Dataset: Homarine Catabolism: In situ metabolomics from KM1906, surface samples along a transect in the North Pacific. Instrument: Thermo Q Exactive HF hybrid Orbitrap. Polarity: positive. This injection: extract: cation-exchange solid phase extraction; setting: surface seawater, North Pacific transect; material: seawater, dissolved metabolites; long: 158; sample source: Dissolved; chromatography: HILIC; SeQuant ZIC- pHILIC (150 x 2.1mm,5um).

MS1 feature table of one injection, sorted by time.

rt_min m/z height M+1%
11.56 374.041 3.3e4 -
11.56 634.967 3.1e4 -
11.56 749.068 2.6e4 -
11.56 496.979 2.6e4 -
11.56 765.072 2.4e4 -
11.56 130.061 1.8e4 -
11.56 111.081 1.7e4 -
11.56 88.022 1.5e4 -
11.57 117.066 5.7e4 -
11.57 398.023 3.8e4 -
11.57 578.971 2.0e4 -
11.57 656.949 1.9e4 -
11.57 396.023 1.7e4 -
11.57 447.348 1.7e4 -
11.57 416.374 1.5e4 -
11.59 648.963 1.9e4 -
11.59 151.097 1.9e4 -
11.59 102.067 1.7e4 -
11.59 179.064 1.5e4 -
11.60 124.042 1.7e4 -
11.62 166.065 2.1e4 -
11.64 357.099 1.7e4 -
11.64 476.892 1.5e4 -
11.65 413.872 1.9e4 -
11.67 97.065 2.0e4 -
11.67 220.933 1.6e4 -
11.67 302.882 1.5e4 -
11.67 126.053 1.5e4 -
11.68 230.917 2.2e4 -
11.68 83.086 1.8e4 -
11.68 457.880 1.5e4 -
11.71 60.058 4.2e4 -
11.71 142.997 2.1e4 -
11.71 72.045 1.7e4 -
11.73 479.864 2.0e4 -
11.76 105.043 6.3e4 -
11.76 401.888 4.6e4 -
11.76 150.014 4.1e4 -
11.78 399.891 4.6e4 -
11.78 375.888 2.9e4 -
11.78 122.060 1.6e4 -
11.81 417.847 1.5e4 -
11.84 96.056 6.0e4 -
11.84 123.056 3.7e4 -
11.84 107.061 3.6e4 -
11.84 556.843 2.8e4 -
11.84 366.109 2.4e4 -
11.84 92.071 2.2e4 -
11.84 238.986 2.1e4 -
11.84 144.081 2.0e4 -
11.84 354.939 2.0e4 -
11.84 115.051 1.9e4 -
11.84 298.910 1.8e4 -
11.84 108.045 1.6e4 -
11.84 353.266 1.5e4 -
11.84 73.085 1.5e4 -
11.85 97.040 8.5e4 -
11.85 96.045 6.8e4 -
11.85 85.052 5.8e4 -
11.85 120.056 4.8e4 -
11.85 69.045 3.9e4 -
11.85 84.056 3.3e4 -
11.85 77.039 3.1e4 -
11.85 86.097 3.1e4 -
11.85 106.066 2.8e4 -
11.85 97.051 2.4e4 -
11.85 70.041 2.0e4 -
11.85 219.936 1.8e4 -
11.85 150.128 1.8e4 -
11.85 84.081 1.7e4 -
11.85 140.107 1.5e4 -
11.85 134.097 1.5e4 -
11.87 120.004 3.5e4 -
11.87 201.033 2.6e4 -
11.87 109.076 1.7e4 -
11.87 171.960 1.5e4 -
11.88 75.094 2.1e4 -
11.88 135.067 1.9e4 -
11.88 369.135 1.9e4 -
11.88 120.081 1.8e4 -
11.90 116.053 1.5e4 -
11.90 98.061 1.5e4 -
11.92 374.854 2.4e4 -
11.93 60.058 4.9e4 -
11.93 124.041 1.7e4 -
11.93 261.144 1.7e4 -
11.95 252.046 1.9e4 -
11.95 398.913 1.8e4 -
11.96 294.973 5.0e4 -
11.96 280.900 4.3e4 -
11.96 402.885 2.8e4 -
11.96 84.045 2.4e4 -
11.96 210.197 2.2e4 -
11.96 124.041 2.0e4 -
11.96 125.082 1.8e4 -
11.96 174.113 1.7e4 -
11.96 456.883 1.7e4 -
11.96 360.852 1.6e4 -
11.96 188.128 1.5e4 -
11.98 416.848 5.1e4 -
11.98 353.906 4.0e4 -
11.98 63.064 3.2e4 -
11.98 268.250 3.1e4 -
11.98 277.099 3.0e4 -
11.98 278.995 2.5e4 -
11.98 473.898 2.4e4 -
11.98 147.080 2.0e4 -
11.98 101.080 1.7e4 -
11.98 211.097 1.5e4 -
11.99 322.867 2.4e4 -
11.99 130.050 2.4e4 -
11.99 202.180 1.6e4 -
12.01 99.056 7.8e4 -
12.01 158.097 1.5e4 -
12.02 318.896 2.3e4 -
12.02 334.090 1.8e4 -
12.02 202.934 1.8e4 -
12.02 179.064 1.5e4 -
12.04 304.900 1.9e4 -
12.04 294.877 1.8e4 -
12.04 212.033 1.7e4 -
12.04 139.050 1.5e4 -
12.04 111.081 1.5e4 -
12.06 181.011 4.4e4 -
12.06 141.074 2.6e4 -
12.06 192.024 2.3e4 -
12.06 476.891 1.7e4 -
12.06 164.982 1.6e4 -
12.07 220.926 1.9e4 -
12.09 183.102 1.6e4 -
12.09 115.076 1.5e4 -
12.10 176.103 3.9e4 -
12.10 333.056 1.9e4 -
12.10 296.918 1.5e4 -
12.10 128.082 1.5e4 -
12.12 315.921 4.3e4 -
12.12 159.077 2.8e4 -
12.12 452.881 2.3e4 -
12.12 318.939 2.3e4 -
12.12 299.943 2.3e4 -
12.12 375.117 1.7e4 -
12.14 478.866 5.7e4 -
12.14 357.880 3.1e4 -
12.14 183.975 2.0e4 -
12.14 302.882 1.7e4 -
12.14 381.881 1.6e4 -
12.15 198.085 3.5e4 -
12.15 124.043 1.8e4 -
12.17 234.918 8.6e4 -
12.17 378.863 5.1e4 -
12.17 274.894 3.4e4 -
12.17 380.859 2.1e4 -
12.17 314.147 1.8e4 -
12.17 321.914 1.7e4 -
12.17 126.053 1.5e4 -
12.17 102.067 1.5e4 -
12.17 360.324 1.5e4 -
12.17 482.837 1.5e4 -
12.18 129.957 1.8e4 -
12.20 279.903 3.7e4 -
12.20 78.956 3.7e4 -
12.20 136.950 3.6e4 -
12.20 261.144 1.8e4 -
12.20 358.202 1.7e4 -
12.20 198.950 1.5e4 -
12.21 202.922 8.7e4 -
12.23 240.919 6.9e4 -
12.23 469.939 3.9e4 -
12.23 300.977 2.5e4 -
12.23 120.973 2.4e4 -
12.23 358.877 2.3e4 -
12.23 186.944 2.0e4 -
12.23 314.887 1.9e4 -
12.23 356.280 1.6e4 -
12.23 400.845 1.5e4 -
12.23 416.374 1.5e4 -
12.24 275.928 5.4e4 -
12.24 134.045 3.4e4 -
12.24 204.931 1.7e4 -
12.24 113.060 1.5e4 -
12.26 301.885 2.0e4 -
12.26 202.180 1.5e4 -
12.28 203.956 5.4e4 -
12.28 274.910 2.9e4 -
12.28 178.009 2.1e4 -
12.28 206.103 1.8e4 -
12.28 477.869 1.5e4 -
12.28 122.060 1.5e4 -
12.29 198.149 1.7e4 -
12.29 110.060 1.7e4 -
12.29 191.128 1.5e4 -
12.31 268.894 3.5e4 -
12.31 208.935 1.7e4 -
12.31 71.050 1.7e4 -
12.31 183.102 1.6e4 -
12.31 288.290 1.5e4 -
12.32 172.097 1.6e4 -
12.36 170.154 1.7e4 -
12.36 185.117 1.5e4 -
12.37 629.093 2.4e4 -
12.37 459.095 2.0e4 -
12.37 142.038 1.6e4 -
12.37 381.880 1.4e4 -
12.39 125.096 2.0e4 -
12.39 111.081 1.9e4 -
12.39 188.128 1.9e4 -
12.40 545.111 3.6e4 -
12.42 482.107 1.5e4 -
12.43 477.105 2.5e4 -
12.43 460.125 2.5e4 -
12.43 455.086 1.7e4 -
12.43 136.112 1.6e4 -
12.43 435.105 1.5e4 -
12.45 434.138 8.7e4 -
12.45 189.060 3.6e4 -
12.45 462.124 3.3e4 -
12.45 77.039 3.1e4 -
12.45 495.116 2.8e4 -
12.45 815.285 2.1e4 -
12.45 227.272 1.9e4 -
12.45 481.121 1.8e4 -
12.45 747.269 1.5e4 -
12.47 588.235 6.5e4 -
12.47 433.104 6.1e4 -
12.47 649.108 3.2e4 -
12.47 398.125 3.2e4 -
12.47 246.099 2.0e4 -
12.47 417.126 1.8e4 -
12.47 505.093 1.5e4 -
12.48 730.299 5.1e4 -
12.48 400.222 5.1e4 -
12.48 337.154 4.9e4 -
12.48 726.348 4.5e4 -
12.48 375.139 4.3e4 -
12.48 520.177 3.5e4 -
12.48 418.160 2.5e4 -
12.48 161.129 2.4e4 -
12.48 92.071 2.1e4 -
12.48 370.184 2.0e4 -
12.48 755.044 1.9e4 -
12.48 105.034 1.7e4 -
12.48 673.096 1.6e4 -
12.48 288.290 1.6e4 -
12.48 121.076 1.5e4 -
12.50 227.082 2.6e4 -
12.50 208.050 2.0e4 -
12.51 89.042 2.6e4 -
12.51 346.066 1.6e4 -
12.51 140.037 1.6e4 -
12.53 543.162 6.8e4 -
12.53 392.117 2.7e4 -
12.53 455.124 2.5e4 -
12.53 627.145 2.4e4 -
12.53 124.042 2.2e4 -
12.53 353.936 2.1e4 -
12.53 146.093 1.9e4 -
12.53 396.395 1.6e4 -
12.53 252.145 1.5e4 -
12.53 171.102 1.4e4 -
12.54 243.060 5.2e4 -
12.54 515.163 4.2e4 -
12.54 537.145 2.8e4 -
12.54 593.134 2.8e4 -
12.54 143.107 2.0e4 -
12.54 329.979 1.8e4 -
12.54 250.129 1.6e4 -
12.54 305.040 1.6e4 -
12.54 315.301 1.6e4 -
12.54 182.997 1.5e4 -
12.54 570.148 1.5e4 -
12.56 549.170 7.9e4 -
12.56 311.057 6.0e4 -
12.56 264.007 3.6e4 -
12.56 186.149 2.0e4 -
12.56 355.021 1.8e4 -
12.56 665.214 1.7e4 -
12.56 216.160 1.6e4 -
12.56 100.040 1.5e4 -
12.57 571.152 8.0e4 -
12.57 141.114 4.4e4 -
12.57 544.214 4.3e4 -
12.57 265.041 3.9e4 -
12.59 228.998 6.4e4 -
12.59 202.033 4.0e4 -
12.59 333.039 3.7e4 -
12.59 226.048 2.1e4 -
12.59 125.082 1.5e4 -
12.60 224.014 3.9e4 -
12.60 383.010 2.8e4 -
12.60 176.067 2.2e4 -
12.60 242.025 1.7e4 -
12.60 136.076 1.5e4 -
12.62 204.979 1.9e4 -
12.62 106.066 1.6e4 -
12.62 218.991 1.6e4 -
12.62 361.028 1.5e4 -
12.64 190.057 4.7e4 -
12.64 172.024 3.8e4 -
12.64 369.135 1.5e4 -
12.65 293.031 2.7e4 -
12.65 273.986 2.4e4 -
12.65 86.097 2.0e4 -
12.65 179.064 1.7e4 -
12.65 340.349 1.7e4 -
12.65 110.060 1.7e4 -
12.65 416.374 1.5e4 -
12.67 258.021 3.4e4 -
12.67 278.969 2.6e4 -
12.67 139.076 1.6e4 -
12.67 126.019 1.5e4 -
12.68 106.087 8.2e4 -
12.68 215.989 3.3e4 -
12.68 232.968 2.5e4 -
12.68 236.039 2.1e4 -
12.68 344.941 1.6e4 -
12.68 252.004 1.6e4 -
12.70 412.942 1.8e4 -
12.70 358.202 1.8e4 -
12.71 99.067 2.0e4 -
12.71 197.009 1.5e4 -
12.71 194.006 1.5e4 -
12.73 318.896 1.9e4 -
12.73 174.113 1.6e4 -
12.74 116.082 1.5e4 -
12.76 178.123 1.8e4 -
12.76 294.877 1.5e4 -
12.78 300.977 2.3e4 -
12.78 375.888 1.9e4 -
12.78 360.852 1.7e4 -
12.78 188.128 1.6e4 -
12.79 315.921 3.6e4 -
12.79 301.885 1.9e4 -
12.79 105.034 1.8e4 -
12.79 358.877 1.6e4 -
12.79 108.045 1.5e4 -
12.79 124.043 1.5e4 -
12.81 378.863 3.8e4 -
12.81 338.870 3.3e4 -
12.81 202.180 1.7e4 -
12.81 356.280 1.6e4 -
12.82 96.958 6.8e4 -
12.82 381.298 1.5e4 -
12.84 275.928 4.1e4 -
12.84 279.903 3.3e4 -
12.84 274.894 3.1e4 -
12.84 452.881 2.1e4 -
12.85 356.881 7.5e4 -
12.85 316.955 1.8e4 -
12.85 298.910 1.6e4 -
12.85 198.950 1.6e4 -
12.85 272.143 1.5e4 -
12.87 140.959 7.2e4 -
12.87 252.046 1.8e4 -
12.87 333.056 1.7e4 -
12.87 250.892 1.5e4 -
12.90 202.934 2.1e4 -
12.90 314.886 1.9e4 -
12.92 322.867 2.6e4 -
12.93 478.866 6.1e4 -
12.93 240.919 6.0e4 -
12.93 438.830 2.0e4 -
12.93 556.843 1.8e4 -
12.93 420.332 1.8e4 -
12.93 582.839 1.6e4 -
12.95 416.848 2.6e4 -
12.95 482.837 2.3e4 -
12.95 159.065 1.9e4 -
12.95 375.938 1.7e4 -
12.95 300.928 1.5e4 -
12.95 462.147 1.5e4 -
12.96 268.893 4.3e4 -
12.96 158.118 1.8e4 -
12.98 278.995 1.6e4 -
13.00 380.859 2.0e4 -
13.01 357.880 1.8e4 -
13.03 280.900 2.9e4 -
13.03 296.918 2.0e4 -
13.04 203.956 6.5e4 -
13.06 353.906 2.5e4 -
13.06 141.074 1.8e4 -
13.09 124.041 2.0e4 -
13.11 60.058 4.0e4 -
13.12 399.891 5.8e4 -
13.12 77.039 3.0e4 -
13.12 84.081 1.6e4 -
13.14 120.056 3.5e4 -
13.14 107.061 2.2e4 -
13.14 137.057 2.0e4 -
13.14 70.041 1.8e4 -
13.14 364.867 1.6e4 -
13.14 366.374 1.5e4 -
13.14 121.076 1.5e4 -
13.14 185.154 1.4e4 -
13.15 321.914 2.3e4 -
13.17 300.885 8.0e4 -
13.17 96.056 3.6e4 -
13.17 120.973 3.4e4 -
13.17 479.864 2.7e4 -
13.17 261.144 1.9e4 -
13.17 120.081 1.8e4 -
